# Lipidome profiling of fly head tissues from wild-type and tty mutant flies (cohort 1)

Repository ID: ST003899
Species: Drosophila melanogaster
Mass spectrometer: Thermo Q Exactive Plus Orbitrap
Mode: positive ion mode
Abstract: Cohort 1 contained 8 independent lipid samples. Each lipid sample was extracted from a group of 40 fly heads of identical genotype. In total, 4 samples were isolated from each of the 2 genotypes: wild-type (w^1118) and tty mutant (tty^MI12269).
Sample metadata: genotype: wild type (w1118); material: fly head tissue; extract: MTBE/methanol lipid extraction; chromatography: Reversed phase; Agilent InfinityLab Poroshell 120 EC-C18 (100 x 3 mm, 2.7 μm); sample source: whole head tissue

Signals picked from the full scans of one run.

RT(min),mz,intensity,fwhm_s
15.60,1163.726,1.8e5,10
15.60,536.958,1.2e5,19
15.60,811.621,1.2e5,4
15.60,747.648,1.1e5,6
15.60,697.616,1.0e5,7
15.60,538.881,6.2e4,5
15.61,819.727,5.4e5,5
15.61,828.707,4.2e5,11
15.61,840.687,2.6e5,6
15.61,536.540,1.0e5,7
15.61,403.232,7.3e4,8
15.61,840.708,2.7e5,8
15.61,878.780,2.3e5,7
15.62,820.703,1.0e5,5
15.62,782.571,7.8e4,4
15.62,758.605,7.7e4,5
15.63,783.647,2.7e5,5
15.63,377.320,2.5e5,12
15.63,507.441,2.0e5,9
15.63,818.614,2.0e5,9
15.63,758.635,1.6e5,10
15.63,916.796,1.4e5,17
15.63,713.550,8.0e4,3
15.63,548.467,7.2e4,6
15.65,382.316,7.9e4,3
15.66,769.711,5.3e5,3
15.66,887.789,4.5e5,9
15.66,821.664,3.2e5,5
15.66,854.851,1.7e5,17
15.67,573.488,1.8e5,7
15.67,782.759,1.6e5,9
15.67,758.222,1.6e5,27
15.67,524.540,1.5e5,11
15.67,920.755,1.3e5,7
15.67,747.637,1.3e5,6
15.68,867.784,1.5e5,6
15.68,507.514,1.1e5,8
15.68,508.444,6.9e4,5
15.68,741.317,6.5e4,4
15.68,313.273,6.4e4,6
